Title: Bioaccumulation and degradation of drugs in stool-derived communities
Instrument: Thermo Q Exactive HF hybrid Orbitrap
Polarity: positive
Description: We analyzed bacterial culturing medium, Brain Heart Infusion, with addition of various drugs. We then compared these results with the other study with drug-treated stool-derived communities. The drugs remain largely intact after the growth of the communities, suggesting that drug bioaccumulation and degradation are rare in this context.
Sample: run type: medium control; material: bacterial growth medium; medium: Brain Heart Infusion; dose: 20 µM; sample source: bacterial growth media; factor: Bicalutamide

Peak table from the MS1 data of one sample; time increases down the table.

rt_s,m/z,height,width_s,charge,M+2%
172,387.187,1.8e6,2,-,-
172,351.203,1.4e6,2,-,-
172,502.299,1.3e6,2,-,-
172,519.293,1.2e6,2,-,-
172,428.214,9.9e5,3,-,-
172,679.685,9.3e5,2,3,-
172,288.228,9.3e5,2,-,-
172,157.134,6.1e5,2,-,-
172,268.166,5.7e5,4,-,-
172,596.377,5.5e5,3,-,-
172,434.224,5.3e5,3,-,-
172,757.375,4.8e5,3,-,-
172,474.292,4.7e5,5,-,-
172,355.714,3.8e5,2,-,-
172,428.262,2.2e6,2,1,-
172,442.748,2.0e6,2,2,-
172,234.097,1.8e6,5,-,-
172,348.071,1.5e6,2,-,-
172,358.172,8.6e5,4,-,-
172,325.113,8.0e5,2,-,-
172,251.653,7.4e5,2,-,-
172,507.269,7.4e5,2,-,-
172,214.635,6.8e5,2,-,-
172,409.244,6.5e5,3,-,-
172,485.235,6.2e5,4,-,-
172,432.282,5.4e5,3,-,-
172,488.283,5.2e5,3,-,-
172,405.782,5.1e5,2,-,-
172,369.729,5.1e5,2,-,-
172,423.223,4.8e5,3,-,-
172,427.230,4.6e5,4,-,-
172,529.334,4.5e5,2,-,-
173,405.198,3.3e6,4,1,-
173,416.214,2.8e6,2,1,-
173,600.299,2.4e6,2,1,-
173,418.266,1.9e6,3,1,-
173,724.316,1.4e6,2,1,-
173,365.106,1.2e6,2,-,-
173,559.273,1.1e6,2,-,-
173,384.188,1.0e6,4,-,-
173,444.282,1.0e6,5,-,-
173,409.220,9.8e5,4,-,-
173,403.183,9.1e5,3,-,-
173,300.167,8.9e5,2,-,-
173,318.130,7.7e5,5,-,-
173,352.727,5.7e5,2,-,-
173,515.319,5.4e5,3,-,-
173,303.175,4.8e5,2,-,-
173,318.203,4.7e5,4,-,-
173,414.271,3.3e6,2,1,-
173,375.236,2.9e6,3,1,-
173,661.331,2.9e6,3,3,-
173,373.245,2.7e6,3,-,-
173,294.167,2.0e6,2,-,-
173,187.126,1.5e6,3,-,-
173,398.204,1.2e6,3,-,-
173,198.087,1.1e6,3,-,-
173,267.101,1.1e6,3,-,-
173,147.587,9.8e5,3,-,-
173,626.387,6.7e5,2,-,-
173,174.160,6.5e5,3,-,-
173,549.304,4.2e6,2,1,-
173,179.129,3.8e6,2,2,-
173,375.224,3.3e6,3,-,-
173,185.129,3.1e6,3,2,-
173,443.743,2.9e6,2,2,-
173,416.262,1.7e6,5,-,-
173,400.256,1.7e6,2,-,-
173,617.651,1.5e6,2,3,-
173,383.204,1.4e6,3,-,-
173,111.559,1.3e6,2,-,-
173,425.725,1.1e6,2,-,-
173,589.283,1.0e6,2,-,-
173,435.208,1.0e6,2,-,-
173,489.231,9.0e5,3,-,-
173,111.562,8.8e5,2,-,-
173,381.214,8.1e5,4,-,-
173,460.276,6.7e5,2,-,-
173,250.166,6.2e5,3,-,-
173,61.545,5.9e5,2,-,-
173,68.546,5.8e5,2,-,-
173,349.191,5.8e5,2,-,-
173,325.043,5.7e5,2,-,-
173,421.193,5.4e5,2,-,-
173,224.140,5.3e5,3,-,-
173,499.299,5.1e5,3,-,-
173,295.096,4.8e5,2,-,-
173,224.623,4.3e5,2,-,-
173,68.547,4.2e5,2,-,-
173,436.772,3.9e5,2,-,-
174,331.209,3.9e6,2,-,-
174,360.688,2.9e6,2,2,-
174,348.141,2.6e6,2,-,-
174,402.246,2.5e6,3,1,-
174,180.087,2.4e6,2,-,-
174,422.250,2.3e6,2,1,-
174,345.177,2.2e6,2,-,-
174,275.155,2.1e6,2,2,-
174,374.240,1.9e6,6,-,-
174,388.256,1.5e6,6,-,-
174,546.241,1.4e6,2,1,-
174,462.220,1.3e6,2,-,-
174,312.167,1.3e6,2,-,-
174,412.219,1.1e6,2,-,-
174,413.763,1.1e6,2,-,-
174,455.226,1.0e6,3,-,-
174,225.124,9.9e5,2,-,-
174,521.277,9.8e5,2,-,-
174,474.268,9.2e5,3,-,-
174,764.365,8.1e5,2,-,-
174,318.677,8.1e5,2,-,-
174,386.204,7.8e5,2,-,-
174,313.698,7.3e5,2,-,-
174,257.161,6.5e5,4,-,-
174,229.155,5.9e5,4,-,-
174,370.173,5.8e5,3,-,-
174,547.291,5.0e5,3,-,-
174,612.373,5.0e5,3,-,-
174,247.178,4.5e5,3,-,-
174,402.198,4.4e5,5,-,-
174,608.296,4.4e5,2,-,-
174,418.193,4.3e5,6,-,-
174,199.624,3.8e5,3,-,-
174,725.361,3.4e5,2,-,-
174,338.183,3.6e6,2,-,-
174,163.071,3.1e6,2,-,-
174,382.686,2.5e6,2,2,-
174,201.087,2.2e6,2,-,-
174,631.276,1.5e6,2,1,-
174,490.215,1.4e6,3,-,-
174,188.140,9.6e5,2,-,-
174,489.277,9.2e5,2,2,-
174,504.249,8.8e5,2,-,-
174,485.772,8.7e5,2,2,-
174,802.447,8.7e5,2,1,-
174,545.256,8.0e5,2,-,-
174,368.698,7.9e5,2,-,-
174,406.182,7.7e5,3,-,-
174,306.130,7.7e5,4,-,-
174,187.071,6.6e5,3,-,-
174,323.145,6.1e5,3,-,-
174,263.635,6.0e5,2,-,-
174,700.326,5.2e5,3,-,-
174,363.201,5.1e5,3,-,-
174,401.178,4.8e5,4,-,-
174,275.135,4.4e5,4,-,-
174,250.153,3.8e5,2,-,-
174,383.166,3.7e5,3,-,-
174,223.075,3.5e5,3,-,-
175,310.176,4.1e6,2,1,-
175,328.106,3.6e6,2,-,-
175,178.071,3.5e6,2,-,-
175,646.662,3.5e6,2,3,-
175,373.172,3.4e6,2,1,-
175,204.098,2.9e6,2,-,-
175,74.024,2.4e6,2,-,-
175,304.652,6.8e5,2,-,-
175,523.226,6.7e5,2,-,-
175,265.195,6.5e5,2,-,-
175,302.135,6.3e5,2,-,-
175,339.140,6.2e5,2,-,-
175,522.267,5.6e5,3,-,-
175,581.815,5.6e5,2,-,-
175,729.030,5.5e5,3,-,-
175,401.727,5.5e5,3,-,-
175,240.097,5.1e5,3,-,-
175,388.183,5.1e5,2,-,-
175,336.692,5.1e5,2,-,-
175,264.108,5.1e5,9,-,-
175,220.635,4.9e5,2,-,-
175,283.104,4.4e5,2,-,-
175,70.029,4.2e5,2,-,-
175,306.690,4.0e5,2,-,-
175,157.109,4.5e6,2,-,-
175,324.059,3.5e6,2,-,-
175,282.119,3.4e6,2,-,-
175,259.140,3.4e6,3,1,-
175,133.584,2.4e6,2,-,-
175,220.082,2.1e6,2,-,-
175,274.104,1.6e6,2,-,-
175,259.093,1.5e6,2,-,-
175,192.087,1.4e6,2,-,-
175,405.711,1.3e6,2,2,-
175,112.051,1.2e6,2,-,-
175,561.252,1.2e6,3,-,-
175,208.082,9.6e5,2,-,-
175,191.066,8.0e5,2,-,-
175,411.162,7.5e5,2,-,-
175,264.119,7.2e5,2,-,-
175,283.153,6.9e5,2,-,-
175,279.119,6.5e5,2,-,-
175,546.288,5.6e5,3,-,-
175,222.097,5.4e5,2,-,-
175,886.415,5.1e5,2,-,-
175,317.146,5.1e5,2,-,-
175,470.249,4.9e5,2,-,-
175,125.071,4.7e5,8,-,-
175,350.156,4.5e5,2,-,-
175,392.166,4.4e5,2,-,-
175,449.188,4.2e5,5,-,-
175,409.208,3.8e5,3,-,-
175,544.773,3.7e5,2,-,-
175,235.093,4.7e6,2,1,-
175,295.114,4.1e6,2,1,-
175,305.146,3.5e6,3,-,-
175,250.092,2.4e6,2,-,-
175,262.104,2.3e6,2,-,-
175,161.129,2.1e6,2,-,-
175,231.098,1.5e6,3,-,-
175,238.092,1.5e6,2,-,-
175,309.130,1.2e6,3,-,-
175,408.210,1.1e6,2,-,-
175,381.711,9.2e5,2,-,-
175,292.103,8.6e5,2,-,-
175,253.085,8.4e5,2,-,-
175,249.145,7.6e5,3,-,-
175,378.151,6.9e5,2,-,-
175,344.201,6.8e5,2,-,-
175,556.299,6.5e5,2,-,-
175,324.185,6.3e5,2,-,-
175,323.665,6.2e5,2,-,-
175,347.156,5.6e5,6,-,-
175,666.998,5.5e5,3,-,-
175,590.298,4.6e5,2,-,-
175,171.113,4.6e5,2,-,-
175,445.277,4.5e5,2,-,-
175,277.656,4.3e5,2,-,-
175,172.108,4.2e5,2,-,-
175,197.092,4.1e5,2,-,-
175,381.151,3.8e5,2,-,-
175,633.346,3.7e5,2,-,-
175,648.329,3.4e5,2,-,-
176,253.130,4.0e6,2,1,-
176,143.105,3.5e6,2,-,-
176,303.203,3.4e6,3,1,-
176,136.590,2.6e6,2,-,-
176,285.204,2.2e6,2,-,-
176,646.323,1.5e6,3,-,-
176,435.172,7.8e5,2,-,-
176,440.238,6.6e5,2,-,-
176,353.156,6.3e5,2,-,-
176,389.167,5.3e5,2,-,-
176,143.608,4.5e5,2,-,-
176,342.178,4.1e5,3,-,-
176,448.204,3.7e5,3,-,-
176,111.056,3.4e5,4,-,-
176,234.109,3.7e6,4,1,-
176,476.199,3.4e6,2,1,-
176,364.066,3.4e6,2,-,-
176,361.220,1.3e6,2,-,-
176,589.310,1.2e6,2,2,-
176,361.208,1.1e6,4,-,-
176,251.192,9.8e5,3,-,-
176,404.251,8.5e5,5,-,-
176,152.057,8.5e5,2,-,-
176,436.241,8.2e5,3,-,-
176,93.045,8.1e5,2,-,-
176,400.719,8.0e5,2,-,-
176,395.204,5.3e5,2,-,-
176,204.087,3.5e5,2,-,-
177,157.074,3.4e6,2,-,-
177,446.261,3.1e6,2,1,-
177,695.674,1.4e6,2,3,-
177,260.172,1.4e6,2,-,-
177,193.082,1.2e6,2,-,-
177,95.061,1.1e6,3,-,-
177,408.235,8.3e5,2,-,-
177,432.245,7.0e5,8,-,-
177,376.227,5.6e5,6,-,-
177,427.230,5.2e5,4,-,-
177,144.102,3.8e5,8,-,-
177,257.197,2.4e6,2,-,-
177,675.284,2.0e6,3,-,-
177,400.230,1.5e6,2,-,-
177,675.332,1.5e6,2,1,-
177,252.134,1.4e6,2,-,-
177,175.770,1.2e6,2,-,-
177,414.246,1.2e6,3,-,-
177,315.203,1.1e6,3,-,-
177,174.472,1.1e6,2,-,-
177,261.119,1.1e6,3,-,-
177,181.157,1.0e6,2,-,-
177,388.231,8.0e5,5,-,-
177,290.208,8.0e5,3,-,-
177,265.239,6.9e5,3,-,-
177,421.187,4.5e5,2,-,-
177,158.093,3.6e6,2,-,-
177,457.277,2.6e6,2,-,-
177,336.140,1.9e6,2,-,-
177,112.087,1.2e6,2,-,-
177,258.187,8.4e5,4,-,-
177,315.713,8.1e5,3,-,-
177,734.873,7.9e5,3,2,-
177,517.274,7.8e5,4,-,-
177,329.194,7.0e5,4,-,-
177,114.103,5.6e5,2,-,-
177,476.271,5.4e5,5,-,-
177,232.166,4.5e5,3,-,-
177,256.153,3.5e5,2,-,-
178,115.087,4.3e6,2,-,-
178,263.088,2.3e6,3,-,-
178,577.247,2.2e6,2,-,-
178,582.302,1.6e6,2,2,-
178,174.135,1.4e6,2,-,-
178,322.709,1.2e6,3,-,-
178,131.084,9.7e5,2,-,-
178,102.092,8.1e5,4,-,-
178,241.130,7.6e5,3,-,-
178,438.737,7.3e5,3,2,-
178,531.289,4.8e5,4,-,-
178,138.137,3.2e6,2,-,-
178,72.081,2.6e6,12,-,-
178,372.224,2.5e6,2,-,-
178,293.218,2.0e6,2,-,-
178,317.193,1.5e6,3,-,-
178,360.225,1.5e6,4,-,-
178,101.108,1.4e6,2,-,-
178,112.076,1.3e6,2,-,-
178,191.066,1.0e6,2,-,-
178,92.131,9.4e5,2,-,-
178,301.187,7.3e5,2,-,-
178,111.092,5.1e5,3,-,-
179,430.241,4.3e6,2,-,-
179,257.234,3.9e6,2,-,-
179,247.658,3.6e6,3,-,-
179,490.215,3.0e6,2,1,-
179,396.237,2.6e6,2,2,-
179,70.066,2.2e6,3,-,-
179,669.352,1.4e6,2,2,-
179,313.187,1.0e6,2,-,-
179,411.217,8.9e5,3,-,-
179,390.235,8.4e5,2,-,-
179,431.261,8.3e5,3,-,-
179,220.093,7.9e5,2,-,-
179,146.614,7.6e5,2,-,-
179,147.614,7.2e5,2,-,-
179,609.299,6.1e5,3,-,-
179,261.661,4.4e5,4,-,-
179,289.187,3.1e6,2,-,-
179,213.098,3.0e6,4,-,-
179,494.309,2.8e6,3,1,-
179,257.179,8.2e5,3,-,-
179,493.178,7.4e5,3,-,-
179,358.209,5.3e5,2,-,-
179,257.125,2.3e6,4,-,-
179,391.201,1.9e6,3,1,-
179,285.120,1.5e6,3,-,-
179,347.204,1.1e6,3,-,-
179,260.053,1.0e6,2,-,-
179,231.623,9.9e5,2,-,-
179,447.257,8.1e5,4,-,-
179,402.234,6.7e5,3,-,-
179,477.752,6.6e5,2,-,-
179,99.092,6.5e5,2,-,-
179,120.607,5.8e5,3,-,-
179,207.627,5.4e5,4,-,-
180,321.141,3.6e6,3,1,-
180,319.198,2.4e6,3,-,-
180,391.146,2.3e6,2,-,-
180,262.104,1.7e6,3,-,-
180,522.765,1.5e6,2,2,-
180,657.329,1.0e6,3,2,-
180,213.135,8.9e5,2,-,-
180,558.325,8.7e5,3,-,-
180,249.072,8.0e5,2,-,-
180,695.844,7.0e5,1,-,-
180,534.253,6.4e5,2,-,-
180,64.033,6.2e5,2,-,-
180,461.272,5.0e5,3,-,-
180,80.050,4.5e5,6,-,-
180,318.178,4.2e5,3,-,-
180,64.034,3.6e5,2,-,-
180,347.193,3.5e6,3,1,-
180,318.130,1.8e6,3,-,-
180,375.199,1.6e6,3,-,-
180,222.656,1.5e6,4,-,-
180,219.134,1.3e6,3,-,-
180,221.077,1.3e6,2,-,-
180,416.226,1.2e6,3,-,-
180,416.298,1.1e6,4,-,-
180,314.146,1.0e6,3,-,-
180,578.796,9.5e5,2,2,-
180,233.125,8.8e5,3,-,-
180,225.645,6.6e5,3,-,-
180,406.158,5.3e5,3,-,-
180,267.157,5.3e5,2,-,-
180,445.314,4.7e5,4,-,-
180,443.261,4.6e5,3,-,-
180,436.727,4.2e5,2,-,-
180,633.347,3.9e5,2,-,-
180,358.173,3.3e5,2,-,-
181,208.653,3.3e6,3,2,-
181,266.179,2.9e6,2,2,-
181,333.188,2.2e6,2,1,-
181,251.167,2.0e6,3,-,-
181,319.161,2.0e6,3,-,-
181,194.650,1.8e6,4,-,-
181,294.148,1.6e6,2,-,-
181,388.292,1.6e6,4,1,-
181,473.272,1.3e6,3,-,-
